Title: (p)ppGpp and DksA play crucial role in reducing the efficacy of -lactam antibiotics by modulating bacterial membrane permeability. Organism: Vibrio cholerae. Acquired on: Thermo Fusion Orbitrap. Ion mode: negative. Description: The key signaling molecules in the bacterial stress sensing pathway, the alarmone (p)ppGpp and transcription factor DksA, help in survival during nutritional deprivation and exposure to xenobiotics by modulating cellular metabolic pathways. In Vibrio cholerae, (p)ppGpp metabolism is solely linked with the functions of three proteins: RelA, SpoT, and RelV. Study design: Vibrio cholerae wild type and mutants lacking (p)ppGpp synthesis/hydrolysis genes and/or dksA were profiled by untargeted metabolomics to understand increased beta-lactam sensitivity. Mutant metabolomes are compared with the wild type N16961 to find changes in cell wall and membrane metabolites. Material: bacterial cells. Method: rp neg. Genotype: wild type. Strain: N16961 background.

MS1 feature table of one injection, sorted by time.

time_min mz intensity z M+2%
10.93 866.4394 1.3e4 1 -
10.93 351.0090 1.0e4 - -
10.93 606.4147 9.4e3 - -
10.93 689.4398 9.0e3 - -
10.93 91.0142 8.8e3 - -
10.93 788.4236 8.4e3 - -
10.93 218.9882 8.2e3 - -
10.93 92.0076 7.3e3 - -
10.93 540.9916 7.3e3 - -
10.93 599.0138 7.1e3 - -
10.93 551.0324 7.0e3 - -
10.93 367.0198 7.0e3 - -
10.93 420.9918 6.6e3 - -
10.93 563.0325 6.3e3 - -
10.93 348.9926 6.0e3 - -
10.93 416.9985 5.6e3 - -
10.93 178.9937 5.6e3 - -
10.93 295.0014 5.3e3 - -
10.93 503.0142 5.2e3 - -
10.93 430.9956 4.8e3 - -
10.93 146.9873 4.6e3 - -
10.93 531.0262 4.3e3 - -
10.95 309.2439 1.7e4 - -
10.95 257.2124 1.4e4 - -
10.95 337.0295 1.3e4 - -
10.95 676.5716 1.1e4 - -
10.95 268.9857 1.1e4 - -
10.95 383.0148 7.7e3 - -
10.95 90.9953 7.5e3 - -
10.95 389.0052 7.3e3 - -
10.95 88.0038 7.0e3 - -
10.95 748.4579 6.5e3 - -
10.95 515.0145 6.3e3 - -
10.95 415.0012 5.8e3 - -
10.98 182.9886 9.3e3 - -
11.01 529.3055 2.7e4 - -
11.01 338.1882 2.1e4 - -
11.01 369.3007 1.0e4 - -
11.01 112.4394 5.3e3 - -
11.04 325.2399 2.7e4 - -
